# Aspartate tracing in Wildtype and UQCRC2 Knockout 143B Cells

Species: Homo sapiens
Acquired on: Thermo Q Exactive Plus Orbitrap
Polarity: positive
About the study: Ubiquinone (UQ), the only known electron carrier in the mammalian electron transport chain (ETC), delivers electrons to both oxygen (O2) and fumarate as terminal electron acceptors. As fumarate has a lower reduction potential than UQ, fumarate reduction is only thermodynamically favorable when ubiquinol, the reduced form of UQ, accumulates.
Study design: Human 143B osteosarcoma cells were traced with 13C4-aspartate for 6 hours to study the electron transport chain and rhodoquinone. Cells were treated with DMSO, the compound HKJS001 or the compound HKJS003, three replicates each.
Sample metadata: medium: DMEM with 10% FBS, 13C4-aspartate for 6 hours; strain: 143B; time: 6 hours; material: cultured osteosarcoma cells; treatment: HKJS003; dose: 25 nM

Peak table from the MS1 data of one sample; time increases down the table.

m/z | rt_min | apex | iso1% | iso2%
161.107 | 3.79 | 5.9e4 | - | -
202.122 | 3.79 | 5.7e4 | - | -
122.096 | 3.79 | 5.4e4 | - | -
327.201 | 3.79 | 5.0e4 | - | -
147.091 | 3.79 | 4.6e4 | - | -
261.130 | 3.79 | 3.5e4 | - | -
90.018 | 3.79 | 3.4e4 | - | -
332.331 | 3.79 | 3.3e4 | - | -
342.300 | 3.79 | 3.1e4 | - | -
181.170 | 3.79 | 3.0e4 | - | -
117.139 | 3.79 | 2.6e4 | - | -
121.040 | 3.81 | 1.9e5 | - | -
280.096 | 3.81 | 1.8e5 | - | -
435.166 | 3.81 | 1.3e5 | - | -
196.077 | 3.81 | 1.3e5 | - | -
209.107 | 3.81 | 7.3e4 | - | -
214.159 | 3.81 | 4.9e4 | - | -
565.352 | 3.81 | 4.0e4 | - | -
264.084 | 3.81 | 3.9e4 | - | -
760.460 | 3.81 | 3.9e4 | - | -
440.357 | 3.81 | 3.7e4 | - | -
716.434 | 3.81 | 3.5e4 | - | -
339.264 | 3.81 | 3.0e4 | - | -
151.112 | 3.81 | 2.8e4 | - | -
170.088 | 3.84 | 8.6e4 | - | -
135.063 | 3.84 | 8.4e4 | - | -
382.041 | 3.84 | 5.4e4 | - | -
284.961 | 3.84 | 4.1e4 | - | -
165.139 | 3.84 | 4.0e4 | - | -
528.409 | 3.84 | 3.7e4 | - | -
134.071 | 3.84 | 3.6e4 | - | -
220.169 | 3.84 | 2.9e4 | - | -
393.297 | 3.86 | 4.9e4 | - | -
106.065 | 3.86 | 3.8e4 | - | -
396.331 | 3.86 | 3.6e4 | - | -
226.912 | 3.89 | 5.4e4 | - | -
295.226 | 3.89 | 3.9e4 | - | -
75.094 | 3.89 | 3.1e4 | - | -
173.155 | 3.89 | 2.9e4 | - | -
144.927 | 3.89 | 2.9e4 | - | -
